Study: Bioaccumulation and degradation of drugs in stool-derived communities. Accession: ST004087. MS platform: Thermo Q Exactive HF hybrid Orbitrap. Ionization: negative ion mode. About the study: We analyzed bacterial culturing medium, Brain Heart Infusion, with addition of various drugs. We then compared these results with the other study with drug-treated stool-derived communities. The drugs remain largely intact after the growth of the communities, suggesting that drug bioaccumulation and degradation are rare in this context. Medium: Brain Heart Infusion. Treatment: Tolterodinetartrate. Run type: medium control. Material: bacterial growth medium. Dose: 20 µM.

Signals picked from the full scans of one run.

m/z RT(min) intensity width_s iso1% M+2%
403.307 0.40 1.2e6 2 23 -
365.247 0.40 5.6e5 2 21 28
547.017 0.40 5.1e5 2 24 54
265.148 0.40 4.5e5 2 - -
387.115 0.40 4.5e5 9 14 -
545.019 0.40 2.5e5 2 - -
131.045 0.40 2.4e5 8 - -
498.229 0.40 1.6e5 2 - -
502.224 0.40 1.4e5 2 - -
383.227 0.40 1.4e5 2 - -
375.276 0.40 1.3e6 2 21 -
118.050 0.40 5.0e5 21 - -
417.286 0.40 4.6e5 2 - -
104.034 0.40 4.2e5 9 - -
141.045 0.40 3.2e5 2 - -
186.056 0.40 3.0e5 2 - -
196.007 0.40 2.9e5 2 - -
119.034 0.40 2.7e5 17 - -
470.198 0.40 1.6e5 2 - -
128.959 0.40 1.4e5 6 - -
242.119 0.41 8.0e5 1 - -
194.118 0.41 5.9e5 1 - -
118.029 0.41 4.5e5 3 - -
309.172 0.41 4.0e5 3 - -
179.056 0.41 3.4e5 15 - -
337.030 0.41 1.6e5 5 - -
355.020 0.41 1.5e5 6 - -
141.001 0.42 1.4e6 1 - -
172.040 0.42 1.2e6 2 - -
180.066 0.42 1.1e6 2 - -
123.008 0.42 9.9e5 1 - -
293.176 0.42 7.7e5 2 - -
214.087 0.42 7.6e5 1 - -
241.010 0.42 6.5e5 3 - -
135.044 0.42 6.1e5 1 - -
184.134 0.42 5.6e5 1 - -
198.150 0.42 5.3e5 1 - -
276.124 0.42 5.1e5 2 - -
228.103 0.42 4.8e5 2 - -
166.087 0.42 4.7e5 1 - -
273.017 0.42 3.3e5 4 - -
179.035 0.42 3.2e5 3 - -
341.208 0.42 3.0e5 2 - -
253.145 0.42 2.8e5 2 - -
237.035 0.42 2.6e5 2 - -
367.232 0.42 2.6e5 2 - -
226.995 0.42 2.3e5 6 - -
291.008 0.42 2.0e5 20 - -
206.082 0.42 1.9e5 2 - -
323.014 0.42 1.9e5 6 - -
287.033 0.42 1.9e5 4 - -
171.007 0.42 1.7e5 3 - -
253.011 0.42 1.6e5 3 - -
365.024 0.42 1.5e5 5 - -
236.999 0.42 1.4e5 3 - -
152.996 0.42 1.4e5 6 - -
285.017 0.42 1.3e5 2 - -
150.055 0.42 1.4e6 2 - -
164.035 0.42 1.3e6 2 - -
144.991 0.42 1.2e6 2 - -
149.024 0.42 1.1e6 2 - -
191.019 0.42 9.7e5 2 - -
277.184 0.42 8.8e5 2 - -
186.040 0.42 8.7e5 2 - -
181.050 0.42 8.3e5 2 - -
223.020 0.42 7.7e5 2 - -
151.022 0.42 7.4e5 2 - -
176.998 0.42 7.2e5 2 - -
299.161 0.42 7.1e5 2 - -
215.038 0.42 6.8e5 1 - -
209.004 0.42 6.6e5 2 - -
291.200 0.42 6.3e5 2 - -
313.177 0.42 5.7e5 2 - -
214.108 0.42 5.4e5 2 - -
172.080 0.42 5.3e5 2 - -
255.026 0.42 5.0e5 3 - -
459.280 0.42 4.8e5 2 - -
305.216 0.42 4.5e5 2 18 -
92.995 0.42 4.5e5 2 - -
128.996 0.42 4.4e5 2 - -
205.029 0.42 4.3e5 2 - -
354.240 0.42 4.2e5 2 - -
155.874 0.42 3.8e5 2 - -
311.169 0.42 3.7e5 2 - -
109.029 0.42 3.6e5 2 - -
249.985 0.42 3.3e5 2 - -
132.029 0.42 3.1e5 12 - -
173.093 0.42 3.0e5 2 - -
260.096 0.42 2.9e5 2 - -
262.145 0.42 2.8e5 2 - -
230.013 0.42 2.5e5 2 - -
219.008 0.42 2.5e5 2 - -
271.021 0.42 2.4e5 2 - -
141.016 0.42 2.4e5 2 - -
251.015 0.42 2.3e5 2 - -
188.071 0.42 2.3e5 2 - -
159.924 0.42 2.3e5 2 - -
207.008 0.42 2.3e5 2 - -
293.049 0.42 2.3e5 2 - -
331.022 0.42 2.2e5 2 - -
319.231 0.42 2.1e5 2 - -
282.959 0.42 2.1e5 2 - -
283.021 0.42 2.1e5 3 - -
239.015 0.42 2.1e5 3 - -
301.012 0.42 2.0e5 4 - -
267.010 0.42 2.0e5 3 - -
315.028 0.42 2.0e5 2 - -
173.023 0.42 1.9e5 2 - -
248.961 0.42 1.9e5 2 - -
145.007 0.42 1.9e5 1 - -
333.018 0.42 1.9e5 4 - -
268.131 0.42 1.9e5 2 - -
221.024 0.42 1.9e5 3 - -
265.031 0.42 1.8e5 2 - -
269.006 0.42 1.7e5 3 - -
281.025 0.42 1.7e5 2 - -
289.012 0.42 1.7e5 4 - -
119.024 0.42 1.4e5 3 - -
217.012 0.42 1.4e5 3 - -
345.038 0.42 1.4e5 3 - -
224.999 0.42 1.4e5 3 - -
253.030 0.42 1.3e5 2 - -
214.049 0.42 1.3e5 4 - -
413.026 0.42 1.3e5 3 - -
319.002 0.42 1.2e5 5 - -
245.971 0.42 1.2e5 4 - -
229.098 0.43 1.3e6 3 14 -
174.056 0.43 7.3e5 3 - -
226.018 0.43 7.2e5 2 - -
153.022 0.43 6.8e5 2 - -
102.948 0.43 6.7e5 9 - -
79.956 0.43 6.5e5 2 - -
217.018 0.43 5.6e5 2 - -
235.926 0.43 5.5e5 2 - -
153.019 0.43 5.4e5 3 - -
428.186 0.43 5.4e5 2 30 -
336.859 0.43 5.3e5 2 - -
224.935 0.43 4.9e5 2 - -
201.022 0.43 4.5e5 2 - -
172.991 0.43 4.4e5 2 - -
249.153 0.43 4.0e5 2 - -
266.964 0.43 3.5e5 2 - -
299.919 0.43 3.2e5 2 - -
325.185 0.43 2.8e5 4 - -
165.019 0.43 2.7e5 3 - -
329.234 0.43 2.6e5 2 - -
188.002 0.43 2.2e5 2 - -
144.943 0.43 2.2e5 10 - -
212.002 0.43 2.2e5 2 - -
175.002 0.43 2.0e5 3 - -
309.044 0.43 1.9e5 2 - -
299.016 0.43 1.7e5 3 - -
339.200 0.43 1.6e5 3 - -
313.032 0.43 1.6e5 3 - -
297.153 0.43 1.5e5 2 - -
363.029 0.43 1.4e5 3 - -
142.996 0.43 1.3e5 3 - -
286.996 0.43 1.3e5 2 - -
233.930 0.43 1.2e5 8 - -
395.035 0.43 1.2e5 4 - -
183.848 0.44 6.5e5 2 - -
185.845 0.44 4.3e5 2 - -
239.997 0.44 3.2e5 2 - -
252.948 0.44 2.2e5 2 - -
386.842 0.44 1.9e5 2 - -
189.931 0.44 1.8e5 5 - -
263.083 0.44 1.6e5 2 - -
247.120 0.44 1.4e5 3 - -
181.098 0.45 1.4e6 6 9 -
213.070 0.45 7.8e5 5 - -
128.948 0.45 7.3e5 2 - -
175.061 0.45 6.2e5 3 - -
187.941 0.45 5.6e5 12 - -
173.926 0.45 5.3e5 3 - -
129.019 0.45 2.7e5 4 - -
167.046 0.45 2.6e5 3 - -
99.925 0.45 1.9e5 4 - -
129.936 0.45 1.8e5 2 - -
170.870 0.45 1.8e5 6 - -
229.937 0.45 1.6e5 9 - -
437.291 0.45 1.5e5 3 - -
182.896 0.45 1.4e5 4 - -
115.920 0.45 1.3e6 2 - -
94.994 0.45 1.2e6 5 - -
187.861 0.45 9.3e5 3 - -
130.943 0.45 8.1e5 3 - -
189.858 0.45 5.9e5 3 - -
242.013 0.45 5.5e5 3 - -
180.899 0.45 3.7e5 3 - -
151.051 0.45 2.4e5 7 - -
256.131 0.45 2.2e5 5 - -
277.062 0.45 1.9e5 2 - -
197.808 0.45 1.8e5 2 - -
248.922 0.45 1.7e5 3 - -
207.918 0.45 1.6e5 3 - -
214.880 0.45 1.6e5 2 - -
101.933 0.45 1.5e5 7 - -
129.975 0.45 1.4e5 3 - -
100.933 0.46 1.1e6 13 - -
123.008 0.46 6.6e5 3 - -
164.836 0.46 4.9e5 4 - -
257.819 0.46 4.6e5 3 - -
255.822 0.46 4.5e5 3 - -
167.931 0.46 3.2e5 3 - -
232.931 0.46 3.0e5 12 - -
225.061 0.46 2.3e5 5 - -
136.909 0.46 2.1e5 4 - -
362.876 0.46 1.9e5 4 - -
119.946 0.46 1.8e5 2 - -
259.816 0.46 1.7e5 2 - -
117.928 0.46 1.7e5 4 - -
221.903 0.46 1.5e5 6 - -
377.086 0.46 1.4e5 4 - -
141.867 0.46 1.3e5 3 - -
231.089 0.47 1.2e6 4 12 -
222.113 0.47 5.0e5 3 - -
215.033 0.47 3.9e5 4 - -
140.985 0.47 3.5e5 3 - -
198.150 0.47 3.4e5 2 - -
240.911 0.47 2.8e5 3 - -
128.959 0.47 1.9e5 4 - -
102.956 0.47 1.7e5 3 - -
421.188 0.47 1.6e5 2 - -
359.087 0.47 1.5e5 2 - -
99.044 0.47 1.4e5 3 - -
214.087 0.47 1.3e6 2 - -
208.098 0.47 1.1e6 2 - -
184.134 0.47 8.3e5 2 - -
189.040 0.47 4.0e5 4 - -
256.192 0.47 3.0e5 2 - -
152.071 0.47 2.5e5 2 - -
204.028 0.47 2.1e5 3 - -
240.124 0.47 1.5e5 10 - -
217.030 0.47 1.4e5 6 - -
352.986 0.47 1.3e5 2 - -
173.081 0.48 9.5e5 2 - -
172.080 0.48 8.3e5 2 - -
276.124 0.48 7.0e5 2 19 -
216.070 0.48 2.4e5 2 - -
198.059 0.48 2.3e5 2 - -
154.050 0.48 2.1e5 6 - -
274.109 0.48 1.8e5 2 - -
159.102 0.49 1.3e6 3 8 -
138.055 0.49 1.1e6 3 - -
313.177 0.49 9.0e5 3 16 -
228.160 0.49 8.5e5 2 - -
226.108 0.49 8.4e5 3 12 -
260.096 0.49 5.4e5 2 - -
112.040 0.49 4.0e5 2 - -
170.118 0.49 3.9e5 2 - -
262.109 0.49 3.9e5 3 - -
194.082 0.49 3.6e5 3 - -
158.064 0.49 3.0e5 2 - -
206.064 0.49 2.8e5 2 - -
285.071 0.49 2.7e5 3 - -
256.098 0.49 2.5e5 3 - -
171.066 0.49 2.2e5 3 - -
194.045 0.49 2.1e5 10 - -
169.050 0.49 1.9e5 3 - -
284.114 0.49 1.4e5 2 - -
233.043 0.49 1.2e5 3 - -
299.161 0.49 1.4e6 3 16 -
214.145 0.49 1.1e6 2 - -
115.039 0.49 5.0e5 3 - -
341.021 0.49 4.3e5 3 - -
258.051 0.49 2.7e5 3 - -
325.966 0.49 2.5e5 3 - -
186.040 0.49 1.9e5 3 - -
242.082 0.49 1.9e5 3 - -
157.086 0.49 1.8e5 3 - -
325.176 0.49 1.8e5 3 - -
327.963 0.49 1.6e5 2 - -
306.036 0.49 1.4e5 3 - -
201.090 0.49 1.4e5 2 - -
249.018 0.49 1.3e5 7 - -
369.167 0.49 1.3e5 2 - -
268.081 0.50 1.0e6 3 11 -
131.069 0.50 9.6e5 5 - -
401.193 0.50 6.9e5 3 22 -
283.076 0.50 4.7e5 3 - -
128.107 0.50 3.6e5 3 - -
300.018 0.50 3.6e5 3 - -
254.065 0.50 2.6e5 6 - -
423.176 0.50 2.4e5 2 - -
380.157 0.50 2.2e5 3 - -
168.102 0.50 2.2e5 6 - -
332.136 0.50 1.7e5 3 - -
335.138 0.50 1.4e5 2 - -
239.140 0.51 1.2e6 3 13 -
262.145 0.51 8.0e5 3 18 -
401.229 0.51 7.3e5 2 19 -
145.086 0.51 5.7e5 3 - -
212.093 0.51 4.7e5 5 - -
182.118 0.51 3.2e5 3 - -
130.032 0.51 2.8e5 5 - -
248.093 0.51 2.6e5 3 - -
387.178 0.51 2.3e5 3 - -
336.068 0.51 1.6e5 3 - -
347.162 0.51 1.6e5 2 - -
321.018 0.51 1.6e5 9 - -
266.140 0.51 1.5e5 2 - -
314.086 0.51 1.3e5 2 - -
162.055 0.52 9.1e5 7 - -
153.022 0.52 4.8e5 2 - -
314.123 0.52 2.8e5 2 - -
239.997 0.52 2.5e5 2 - -
268.117 0.52 2.3e5 2 - -
236.105 0.52 2.1e5 5 - -
269.060 0.52 2.1e5 3 - -
250.120 0.52 1.9e5 3 - -
210.113 0.52 1.4e5 9 - -
343.049 0.52 9.7e5 2 19 -
172.061 0.52 9.4e5 3 - -
199.058 0.52 4.0e5 3 - -
387.214 0.52 2.9e5 2 - -
248.129 0.52 2.8e5 3 - -
269.187 0.52 2.3e5 3 - -
231.160 0.52 2.2e5 3 - -
256.119 0.52 2.0e5 3 - -
201.113 0.52 1.9e5 2 - -
181.061 0.52 1.6e5 6 - -
331.133 0.52 1.5e5 2 - -
435.214 0.52 1.4e5 2 - -
333.146 0.52 1.3e5 4 - -
246.117 0.52 1.3e5 2 - -
255.135 0.52 1.3e5 4 - -
128.948 0.53 9.3e5 2 - -
157.050 0.53 5.8e5 4 - -
244.098 0.53 5.2e5 5 - -
259.192 0.53 4.5e5 2 - -
230.996 0.53 4.0e5 3 - -
194.996 0.53 3.7e5 3 - -
391.034 0.53 3.4e5 2 - -
178.050 0.53 3.1e5 4 - -
119.975 0.53 2.5e5 2 - -
213.994 0.53 2.5e5 3 - -
421.066 0.53 2.1e5 2 - -
237.124 0.53 1.7e5 5 - -
188.998 0.53 1.6e5 5 - -
79.956 0.53 1.5e5 2 - -
139.039 0.53 1.4e5 4 - -
230.140 0.53 1.3e5 3 - -
225.124 0.54 8.9e5 5 11 -
354.240 0.54 8.3e5 3 19 -
139.003 0.54 8.0e5 3 - -
190.087 0.54 6.8e5 6 15 -
152.035 0.54 5.3e5 2 - -
255.171 0.54 5.3e5 6 - -
214.072 0.54 4.1e5 7 - -
93.034 0.54 3.5e5 3 - -
143.034 0.54 3.2e5 3 - -
253.002 0.54 3.1e5 2 - -
232.101 0.54 2.4e5 3 - -
396.214 0.54 2.0e5 3 - -
388.225 0.54 1.9e5 3 - -
199.097 0.54 1.7e5 2 - -
267.135 0.54 1.6e5 9 - -
464.163 0.54 1.6e5 3 - -
196.098 0.54 1.5e5 8 - -
114.092 0.54 1.4e5 7 - -
387.027 0.54 1.4e5 12 - -
203.073 0.54 1.3e5 2 - -
205.009 0.54 1.3e5 14 - -
179.071 0.54 1.2e5 3 - -
271.130 0.54 9.3e5 6 14 33
285.146 0.54 8.1e5 6 14 -
110.024 0.54 5.7e5 2 - -
512.148 0.54 4.5e5 2 - -
283.130 0.54 4.4e5 6 - -
177.040 0.54 3.9e5 5 - -
124.040 0.54 3.8e5 5 - -
157.067 0.54 2.9e5 2 - -
253.119 0.54 2.6e5 3 - -
182.045 0.54 2.5e5 2 - -
254.103 0.54 2.5e5 5 - -
123.056 0.54 2.2e5 2 - -
223.109 0.54 2.1e5 3 - -
97.065 0.54 2.0e5 2 - -
203.129 0.54 1.9e5 2 - -
272.000 0.54 1.9e5 3 - -
302.140 0.54 1.9e5 4 - -
227.104 0.54 1.9e5 8 - -
289.156 0.54 1.9e5 7 - -
355.092 0.54 1.9e5 3 - -
242.103 0.54 1.8e5 6 - -
466.160 0.54 1.8e5 3 - -
290.104 0.54 1.7e5 7 - -
202.929 0.54 1.6e5 3 - -
514.145 0.54 1.6e5 2 - -
99.044 0.54 1.6e5 4 - -
211.109 0.54 1.4e5 8 - -
369.144 0.54 1.4e5 3 - -
327.006 0.54 1.3e5 4 - -
238.108 0.55 1.4e6 5 16 -
224.093 0.55 4.7e5 6 - -
188.897 0.55 3.7e5 2 - -
297.145 0.55 3.0e5 3 - -
329.234 0.55 2.6e5 3 - -
358.166 0.55 2.6e5 6 - -
340.224 0.55 2.5e5 4 - -
